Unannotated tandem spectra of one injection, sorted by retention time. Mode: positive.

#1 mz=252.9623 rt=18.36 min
61.0622:11 158.9172:11 161.9048:12 174.0048:12 177.0588:10 179.9927:13 186.0874:11 197.0230:12 198.9295:28 207.0728:10 210.9691:12 212.0422:10 212.9191:11 213.0426:10 214.9203:12 216.9406:58 232.9349:10 234.9520:100

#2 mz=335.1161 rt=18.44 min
119.0880:36 124.1191:31 143.0708:45 219.0236:34 258.8932:63 276.9059:43 276.9306:32 277.9071:41 278.9026:38 281.8934:37 290.8970:40 294.9183:100 299.2055:34 299.9030:34 300.1628:34 312.9314:41 317.9337:55 330.9086:34

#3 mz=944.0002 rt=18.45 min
175.0639:67 183.1311:91 281.0796:59 289.0853:71 386.8612:62 421.1951:88 423.3572:68 447.1145:77 516.2629:72 567.3646:100 639.6918:58 665.3633:57 666.9598:59 723.2139:55 770.2541:55 805.8461:67 857.2991:62 941.4144:65

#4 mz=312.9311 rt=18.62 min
119.0816:28 129.0511:26 195.0904:29 199.0917:28 212.9209:27 222.9443:29 226.9026:29 231.0892:26 248.0584:31 258.8989:49 272.2829:27 276.9075:84 279.9170:28 281.8904:40 294.1221:31 294.9176:100 305.0345:28 310.9228:29

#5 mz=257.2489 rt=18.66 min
142.9830:26 193.9754:25 198.0436:26 198.9293:37 199.9354:29 200.9399:28 203.0430:32 212.9192:28 214.9195:29 221.2757:25 225.0699:28 234.9500:100 235.9518:78 236.9531:48 237.9577:27 252.9485:47 254.9505:26 254.9791:32

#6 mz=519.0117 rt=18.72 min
133.1042:18 261.0261:22 269.0790:25 279.0384:19 388.0981:19 425.0953:23 432.1806:19 468.8287:21 481.9247:20 489.4992:22 490.4810:19 497.5230:19 498.4917:31 500.2018:20 507.2272:100 507.7345:40 508.7462:30 509.2277:19

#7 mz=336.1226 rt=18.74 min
95.0528:46 177.0524:46 192.9985:39 235.0729:40 268.0752:48 272.8967:51 276.9105:41 284.0348:41 292.9122:41 299.2263:49 306.8920:46 312.9315:56 314.9053:40 316.8885:46 324.7471:39 326.2291:39 330.9846:46 336.1211:100

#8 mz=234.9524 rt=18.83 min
117.0696:20 125.9408:28 154.1276:21 163.0663:19 169.0274:26 172.0429:21 173.9315:22 174.9298:21 176.9375:23 182.9429:23 186.9298:22 187.0358:22 198.9303:62 210.0864:20 214.9301:31 216.9413:39 217.0534:20 234.9527:100

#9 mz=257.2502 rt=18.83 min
109.0949:27 155.9205:35 159.1131:27 173.1508:28 180.9255:33 184.0746:28 214.9151:28 215.0275:27 218.9417:44 223.9287:45 231.9005:29 234.0012:28 234.9500:100 236.9470:51 243.9192:39 244.9360:27 252.9578:41 253.9607:37

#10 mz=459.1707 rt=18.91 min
178.0661:83 284.1087:74 304.0834:65 313.0994:75 358.3672:100 361.3932:65 361.9001:85 376.8610:88 380.8484:72 409.1549:68 410.3547:82 411.1166:71 416.3759:79 426.5223:78 437.1609:88 448.4864:71 451.8624:67 457.1628:88

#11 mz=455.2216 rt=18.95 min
145.0269:72 158.9774:63 177.0554:100 177.1092:38 266.0762:43 279.1803:50 304.1144:40 323.0970:46 336.1721:36 384.8099:51 397.7017:44 404.3212:38 413.8592:40 414.0895:42 425.1431:41 427.8211:39 428.2038:49 453.2881:37

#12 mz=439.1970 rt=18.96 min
145.0293:38 167.0676:20 177.0538:100 179.0627:19 183.1202:20 184.1040:20 201.0514:20 263.0224:23 265.9951:19 291.0702:19 327.0631:20 350.8725:31 369.9950:45 372.0000:25 396.8878:19 403.2222:19 437.1067:51 439.1930:45

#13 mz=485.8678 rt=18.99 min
148.1129:42 167.0728:42 341.3705:46 410.8441:60 411.8387:53 418.3344:41 427.2003:42 428.8518:63 434.4869:46 435.4949:56 446.8568:100 458.7631:45 464.8859:71 466.3387:45 467.2239:41 468.1519:42 469.2036:41 482.8764:51

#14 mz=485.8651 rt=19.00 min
98.9747:55 107.0664:50 194.9766:52 223.1048:48 305.0554:52 310.8808:55 368.8861:100 392.8329:62 392.8895:48 421.9670:53 428.8596:66 429.8548:65 432.4994:55 446.8644:80 447.8550:62 463.1360:50 464.8658:91 465.8598:51

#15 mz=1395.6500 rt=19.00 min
163.0618:47 169.0537:91 171.0503:33 192.8026:44 255.0583:35 289.0921:70 303.0750:36 321.0823:35 421.1449:100 421.3433:66 423.3438:50 437.3649:34 439.3465:75 440.3561:38 457.3644:66 458.3672:45 597.3937:58 975.5070:42

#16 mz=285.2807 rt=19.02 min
103.0747:37 121.0902:51 147.9823:52 151.0515:41 163.0001:45 166.1051:45 169.1049:43 175.0323:53 184.1338:40 202.0155:44 214.9311:38 247.0790:47 256.0918:38 260.9167:100 264.9167:44 264.9422:40 269.9159:72 270.9194:60

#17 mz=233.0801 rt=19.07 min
85.8788:27 91.0546:27 111.1234:37 132.9826:28 134.9439:27 155.9426:26 166.0101:26 186.9329:25 193.1008:30 193.9086:33 198.9333:50 199.9288:31 200.8945:31 200.9453:47 208.9258:26 216.9388:49 230.9560:29 233.0791:100

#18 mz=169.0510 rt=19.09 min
46.9275:31 88.9584:31 105.0280:30 106.0356:31 106.9880:26 113.1473:33 125.9829:20 126.0008:37 127.9574:48 130.0091:65 130.0674:39 134.9397:94 148.0062:30 148.0329:31 148.9709:25 152.9531:100 164.9814:27

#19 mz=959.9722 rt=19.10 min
147.0641:64 207.0657:66 215.1991:66 217.1936:61 270.0652:76 278.1524:81 320.1505:64 394.7243:69 421.3476:100 439.3500:67 457.3677:63 465.1021:67 530.6323:88 579.3844:67 646.9402:66 649.3935:73 784.9728:81 841.3464:69

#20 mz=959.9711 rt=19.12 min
145.1026:48 175.1478:55 229.0768:40 246.1949:44 289.0960:53 305.0726:42 438.3385:45 439.3586:57 456.3890:45 457.3660:69 497.0840:39 563.3351:40 615.3833:68 642.7033:44 681.1858:49 876.2827:41 939.4926:48 959.9599:100

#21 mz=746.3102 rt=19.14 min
109.0304:52 173.1376:49 245.1911:50 255.0647:50 423.1012:53 431.1065:49 450.3207:51 465.7378:57 486.2173:60 496.2200:49 496.7222:48 497.0752:50 599.8326:62 608.1766:50 619.2679:51 690.6981:51 735.0723:51 746.3044:100

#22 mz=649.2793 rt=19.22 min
140.1126:36 178.0608:54 201.0871:36 210.0948:34 231.1739:42 278.0367:37 335.0894:100 367.1100:39 455.3573:35 468.2521:37 522.7180:37 589.4728:36 614.2345:35 619.3024:37 636.2456:37 646.2684:34 647.7659:36 649.2725:84

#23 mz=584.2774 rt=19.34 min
137.0943:58 204.0984:95 222.1106:44 227.1783:45 292.1928:63 325.0987:57 327.2575:50 331.0766:55 338.9934:52 355.8340:46 384.2173:66 393.0234:44 393.1181:46 438.2417:83 492.1786:51 510.3237:49 523.7691:46 584.2771:100

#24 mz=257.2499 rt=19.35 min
103.0746:39 107.0828:35 114.0143:34 119.0880:33 134.9416:33 164.9688:45 176.0889:34 186.9566:33 191.7984:34 216.9424:100 230.9500:39 232.0455:35 234.9474:90 235.9550:65 236.9494:42 240.9520:37 252.9580:48 255.0667:59

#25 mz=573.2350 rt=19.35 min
136.0736:75 272.9559:78 295.1393:73 300.0732:79 378.6583:99 404.1572:90 432.1516:73 441.1578:73 448.6842:96 462.3611:73 472.1895:88 478.8078:81 506.7307:81 507.2413:96 521.7951:96 545.2278:97 545.6506:76 571.1272:100

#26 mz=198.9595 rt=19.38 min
93.0603:26 135.0572:27 138.9600:85 140.9448:27 146.9123:26 151.0318:30 155.9625:27 156.9691:59 157.9696:27 167.0420:28 174.9795:100 175.9589:26 176.0481:30 176.9848:60 179.9943:50 181.0163:28 181.9836:28 192.9820:32

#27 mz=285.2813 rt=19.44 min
77.9198:40 80.8758:41 97.0626:44 113.0564:40 143.8546:44 192.9018:44 200.9340:40 239.9312:44 240.1808:42 241.0292:54 242.9010:45 251.9117:60 252.9185:41 259.9316:43 269.9388:44 270.0511:100 270.9217:50 285.2785:99

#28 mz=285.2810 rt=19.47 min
121.9681:36 146.0792:37 150.0531:36 155.0150:39 188.9170:36 224.2319:100 233.9003:39 234.9521:47 239.1246:36 240.9149:41 242.0550:63 244.9341:39 253.9539:47 261.9084:98 265.2560:46 268.9029:38 271.0587:41 285.2794:46

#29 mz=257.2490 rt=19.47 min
128.0632:21 151.1124:21 172.9673:20 175.0479:25 191.9444:21 194.9125:23 198.9241:24 213.0513:20 217.1233:30 224.1158:20 229.0707:20 232.9249:28 232.9704:23 234.9515:100 235.9480:29 238.9647:20 248.9393:20 252.9494:21

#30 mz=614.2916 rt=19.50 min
135.0780:47 192.0685:47 194.0915:47 204.1013:85 207.0671:43 248.1241:46 275.1780:57 397.6779:49 416.1647:43 441.7388:44 450.2391:77 451.2494:44 461.6516:52 470.2553:57 497.8071:44 564.1661:50 573.7398:51 614.2870:100

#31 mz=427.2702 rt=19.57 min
189.1440:58 211.1425:43 229.0948:52 235.1370:44 252.2642:41 264.0814:48 273.1268:44 329.8856:45 330.1060:47 331.0788:46 336.8799:41 357.8701:45 361.0377:43 366.8621:45 378.8751:43 397.2535:46 405.8544:42 427.2647:100

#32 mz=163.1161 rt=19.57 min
50.9365:39 101.9489:30 113.9761:61 118.9708:30 124.9707:98 125.9785:62 128.0520:52 131.9867:44 133.9790:100 135.0086:59 136.9490:66 137.0555:90 139.0527:50 140.0583:41 142.9847:55 143.9977:37 157.0149:36 161.1111:48

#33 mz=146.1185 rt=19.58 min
88.9544:30 91.8992:43 97.9523:28 103.9534:100 105.9517:25 106.9675:48 119.0554:25 121.9652:75 124.9745:43 128.9538:31 130.0108:33 131.0606:39 131.9616:26 133.0514:46 133.9591:36 133.9782:82 134.9393:25 142.9791:67

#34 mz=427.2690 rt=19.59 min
175.0560:40 177.1649:44 188.0653:43 231.1406:50 263.0774:40 263.8781:47 295.2454:45 302.8638:49 308.3051:40 315.1209:43 318.9172:52 338.9056:53 353.1117:44 360.1693:45 368.9568:44 393.4494:52 406.1833:45 427.2658:100

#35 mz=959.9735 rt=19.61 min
141.0252:83 145.0500:72 163.1576:78 216.0990:71 238.2798:95 323.1008:79 439.3636:72 459.3770:69 576.1868:88 622.4476:66 630.2846:79 722.6685:79 795.4404:95 797.4498:72 808.2759:67 853.2740:81 890.6013:81 896.7314:100

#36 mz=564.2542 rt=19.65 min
153.1363:52 161.0558:49 248.9582:57 271.2597:57 295.1872:50 295.2247:54 322.8932:56 358.8539:52 392.8300:100 410.8704:55 439.8346:48 470.9284:57 486.9854:61 497.1327:48 499.2458:57 514.2264:48 516.3123:54 530.6235:59

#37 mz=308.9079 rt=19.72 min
99.0835:41 160.9724:59 225.9060:38 241.9349:55 242.9259:44 245.8736:44 248.8987:41 267.9016:55 268.9247:84 277.0382:98 279.0325:42 284.7057:45 286.2079:39 290.8963:100 296.2407:41 297.2892:47 299.9081:54 304.9372:48

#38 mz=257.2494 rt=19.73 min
185.0850:40 199.9542:36 212.9168:47 214.9155:41 216.9437:62 224.0802:37 226.9266:38 230.9229:46 233.9248:35 234.9493:100 235.9550:45 238.9311:49 248.9482:36 251.9422:37 252.9508:60 253.0104:37 253.9477:48 257.2488:56

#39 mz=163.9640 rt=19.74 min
97.9594:79 106.9676:77 116.9361:71 124.9738:85 128.0487:69 133.9804:100 134.9394:49 135.9741:50 136.9484:76 139.0434:67 142.9836:51 148.0209:64 149.1118:49 149.9680:55 151.9547:54 154.0755:64 162.1277:62 163.9665:76

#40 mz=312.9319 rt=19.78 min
153.0896:26 177.1198:26 192.8994:28 231.1134:26 246.0857:32 250.1019:30 264.1365:28 269.9184:26 276.9058:73 283.2277:35 294.9153:100 295.0540:26 295.1873:37 295.9215:59 296.9138:28 300.1285:26 311.0666:27 312.9328:48

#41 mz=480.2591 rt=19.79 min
177.1304:41 187.1499:40 201.0131:50 292.9056:39 341.0142:43 353.1490:55 367.1877:45 375.2102:44 394.0334:54 403.2623:54 407.8565:58 410.7013:40 422.5063:45 434.1470:42 444.3010:49 453.7246:49 454.2289:39 480.2587:100

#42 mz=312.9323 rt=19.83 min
105.0752:34 110.9766:30 126.1236:30 164.1140:30 232.9317:33 260.9089:32 264.0037:39 267.0469:38 273.0740:30 276.9054:100 286.9199:34 294.9137:78 296.9073:37 296.9298:36 297.0968:39 299.9146:38 311.2514:33 312.9310:62

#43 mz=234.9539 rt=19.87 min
120.9575:15 122.0933:17 133.0032:18 137.0616:16 144.9899:17 170.9720:18 176.9345:16 182.9345:18 191.9499:15 193.0344:16 193.0565:22 200.9447:17 207.0556:15 212.9216:17 216.9436:40 217.9359:15 231.9515:21 234.9544:100

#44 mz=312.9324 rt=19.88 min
157.1644:28 167.0650:23 215.0708:31 232.0818:23 233.9033:25 250.9076:30 253.9253:29 254.9247:32 262.8868:24 276.9062:53 278.9008:23 284.1286:30 293.2322:28 294.9181:100 295.8914:24 308.8987:28 311.1856:28 312.9306:37

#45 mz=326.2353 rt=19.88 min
100.0718:34 152.9541:42 201.1116:34 252.9311:41 254.2043:30 259.8963:36 266.0534:35 267.2659:38 269.8888:30 285.2782:100 286.2828:58 291.8953:36 294.9171:31 295.0230:31 295.1563:37 295.9188:37 308.9127:33 322.1394:31

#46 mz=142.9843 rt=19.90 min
93.0294:53 98.9666:43 103.9588:37 106.9614:64 115.9700:52 121.9642:40 124.9736:53 125.9873:37 131.9599:60 133.9784:44 138.9494:32 142.9851:100

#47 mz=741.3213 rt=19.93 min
163.0838:44 169.0514:39 257.0823:36 281.0359:38 448.1408:41 449.7169:36 484.2328:39 562.4760:38 641.7756:48 673.1683:40 675.7303:43 708.7059:38 711.7803:36 730.2318:45 738.3068:100 738.4187:40 738.8152:76 739.3243:45

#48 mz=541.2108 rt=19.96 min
111.0479:40 123.1177:35 129.0578:32 149.0584:34 281.0561:32 329.9688:35 392.8380:32 414.8391:37 414.9849:34 428.8440:33 441.8016:45 449.0215:39 480.4763:42 498.4941:45 507.4956:100 510.4900:34 519.0106:34 539.2415:34

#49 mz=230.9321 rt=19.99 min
96.0307:49 157.0397:51 161.1363:59 164.9304:72 166.0101:64 175.0584:60 175.9648:73 179.9793:58 192.9491:61 193.9529:53 194.0388:54 200.9449:60 210.1033:61 211.9524:82 214.8637:54 214.9221:100 221.9267:67 223.0659:57

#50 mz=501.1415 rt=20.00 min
109.0262:14 139.1005:15 149.0267:16 163.1447:17 191.0141:14 211.0615:14 216.1572:16 218.1532:16 234.1516:20 263.8745:14 271.0582:100 272.0707:20 364.1508:33 399.0393:14 419.8772:14 451.9677:17 461.1259:17 492.2310:17

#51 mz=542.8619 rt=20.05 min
107.0868:44 245.0257:52 299.0471:50 311.8770:48 446.8635:61 447.7658:51 470.2505:47 480.0267:58 489.4879:56 498.4848:100 499.0365:45 500.9132:46 507.5589:53 509.3349:45 509.9959:97 516.5286:60 521.7855:45 529.8031:49

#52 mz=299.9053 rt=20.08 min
137.0988:27 159.1178:26 183.8933:27 194.9082:26 195.0401:30 200.9761:27 202.9009:25 204.9259:25 209.1529:27 213.0512:26 213.1180:31 233.9336:33 238.9615:27 251.9072:29 257.2481:100 267.9122:27 276.9276:26 283.8167:32

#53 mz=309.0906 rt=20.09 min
193.0744:7 205.0771:14 206.0851:30 207.0884:14 208.0844:11 209.0744:6 217.0755:6 221.0724:6 234.0812:6 235.0878:11 258.9434:7 263.0821:100 264.0869:12 276.9163:6 281.0935:14 291.0785:18 292.0807:5 309.0863:77

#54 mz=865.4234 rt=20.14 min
141.0131:28 187.0873:30 289.0815:29 309.0699:26 340.8705:30 367.1285:25 489.2039:30 539.2621:34 559.0374:31 607.1803:24 631.3025:28 673.3484:27 679.4471:30 685.7035:29 704.7292:25 724.6748:26 814.9833:25 865.4175:100

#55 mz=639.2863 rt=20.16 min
104.1130:33 155.0471:27 187.1497:27 213.1616:31 245.2469:27 402.8586:29 446.8580:31 457.7111:32 458.2282:35 467.2428:61 540.2743:29 542.8478:33 606.2448:33 622.2205:28 622.2751:31 636.2654:35 636.7702:51 639.2817:100

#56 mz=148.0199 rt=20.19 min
82.0210:27 100.1116:40 105.9557:26 106.0622:31 106.9613:39 110.9745:31 118.9339:35 122.0911:23 123.9640:25 130.0053:100 131.0036:32 134.0903:20 136.9451:47 143.9881:38

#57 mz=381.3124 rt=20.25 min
147.0786:17 150.0970:18 165.0888:18 181.0482:19 271.0565:18 306.0876:20 313.1980:18 320.1042:17 327.8980:21 330.0697:18 331.2194:21 345.1214:24 349.0826:22 363.3005:67 364.3076:21 370.1416:19 374.8847:19 381.3092:100

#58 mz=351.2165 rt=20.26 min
129.0735:14 184.0823:15 272.8888:15 277.9236:15 279.0356:14 281.8867:17 288.0883:20 289.9073:17 290.9004:16 295.1768:19 304.8709:16 306.0841:16 319.3823:15 327.2177:17 329.8845:29 339.0590:16 342.0246:15 351.2125:100

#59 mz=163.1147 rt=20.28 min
115.9958:76 133.9724:87 133.9983:25 134.0144:24 152.9517:42 153.0427:93 154.9655:100 163.1142:60

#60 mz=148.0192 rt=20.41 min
105.9551:33 121.0276:36 121.9681:37 123.9624:69 130.0067:97 134.9809:31 135.9462:32 136.9964:39 148.0166:100

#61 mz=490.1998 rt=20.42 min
175.1689:28 250.0325:29 250.8257:27 332.8591:41 355.1586:28 359.0261:33 359.2522:29 375.8286:42 386.9027:31 428.8577:59 442.1734:28 445.2654:32 446.8646:100 449.4975:29 458.7329:29 465.8685:43 466.8770:40 488.3775:30

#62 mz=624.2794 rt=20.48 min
121.0999:40 187.0656:37 213.0050:35 239.0541:43 297.1589:42 385.1986:42 458.7419:37 467.7358:70 521.7864:37 535.1877:47 555.7512:56 559.4004:35 573.7544:37 576.8314:40 602.3487:38 621.2680:100 622.2753:52 624.2779:50

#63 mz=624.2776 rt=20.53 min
111.1149:36 161.1337:36 363.1720:33 365.1989:33 369.3613:34 385.1803:37 435.1002:46 469.1729:47 473.4520:36 536.2917:35 546.4774:38 565.2621:35 592.2324:37 621.2103:43 621.2790:100 621.7678:81 622.2877:35 622.7761:36

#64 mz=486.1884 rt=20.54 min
149.0679:41 178.0578:42 256.8875:50 288.9427:40 310.1507:36 311.1342:50 313.1990:38 332.8795:36 348.8185:43 367.8719:41 368.8858:67 372.8248:43 374.8591:36 392.8279:56 410.8397:54 422.1786:46 428.8525:100 464.8763:64

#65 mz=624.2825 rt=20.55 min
181.0561:37 181.0882:36 215.1756:39 262.0327:47 287.0559:40 357.0444:66 367.1703:36 369.1968:40 381.3098:38 407.1987:46 455.1103:41 467.2189:38 489.8022:36 526.8406:36 535.1959:48 542.7315:47 588.0287:36 621.2645:100

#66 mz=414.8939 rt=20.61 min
139.9923:43 224.9053:42 227.0521:45 285.0880:52 291.9189:51 319.8266:55 332.8832:47 356.6668:55 357.8661:50 367.1723:61 369.2007:49 376.1850:48 384.1047:42 385.1880:100 386.8840:59 390.8847:56 402.0684:57 413.3879:70

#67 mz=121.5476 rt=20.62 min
101.9227:5 107.0744:100

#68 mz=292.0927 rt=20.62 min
112.9908:84 124.9892:84 149.0145:86 184.0714:82 199.0633:77 201.9388:100 202.8952:77 203.0596:84 214.9161:81 215.8911:97 216.9415:84 251.9104:77 261.9555:84 267.9447:79 275.0891:84 275.8847:84 278.9424:77 281.9233:79

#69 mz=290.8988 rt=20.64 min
109.0240:47 162.1350:47 179.0705:48 205.0427:45 227.0011:58 228.9411:51 229.0495:47 233.0765:50 243.0062:62 251.0366:52 251.0650:56 257.0630:53 257.1842:47 261.1031:51 262.9189:100 267.9154:52 288.9158:45 289.1370:45

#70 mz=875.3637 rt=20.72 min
116.0901:75 145.0259:59 177.0571:82 178.0554:61 207.0585:72 219.1002:62 241.0416:62 266.1541:55 287.1540:55 413.2080:59 439.1852:87 440.1851:59 502.2634:64 565.2001:55 688.7595:64 780.7272:64 856.8967:78 872.3506:100

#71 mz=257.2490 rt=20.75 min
97.1018:49 152.9518:42 173.1297:50 183.9098:39 191.9611:50 192.9296:45 200.9379:75 203.9394:42 210.9230:44 216.9287:42 216.9535:45 230.9452:47 234.9504:100 235.0761:50 252.9576:41 254.9598:45 255.1536:44 257.2473:78

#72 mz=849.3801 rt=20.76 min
101.1172:39 147.0401:72 177.0537:33 235.1493:32 325.1122:63 343.0557:29 351.0813:35 368.1930:32 521.1777:31 540.1176:38 662.7390:32 725.1887:32 730.6891:35 753.5972:29 801.6338:32 816.6718:32 847.3464:30 849.3812:100

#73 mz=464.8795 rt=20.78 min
117.0350:49 155.0126:49 171.0840:53 202.0747:53 228.1536:49 261.1227:59 265.8719:51 331.1440:54 336.4165:49 343.3835:64 364.8535:100 374.7633:52 375.8191:51 385.1728:53 386.9051:49 422.1914:54 434.1552:50 435.2085:58

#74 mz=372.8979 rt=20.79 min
163.0736:78 255.0105:63 267.0017:76 269.1183:65 276.0965:82 292.9123:61 294.9070:60 299.8976:57 312.1443:65 329.2104:61 337.2341:70 338.0638:57 351.3943:67 352.9043:60 354.8775:100 355.8838:92 362.8200:63 371.3597:88

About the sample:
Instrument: maXis
Run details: material: plant feed; dose: 8 mg per 100 uL; run type: medium control
Dataset: Autism MIA mouse model 20140808
Keywords: proteomics
MassIVE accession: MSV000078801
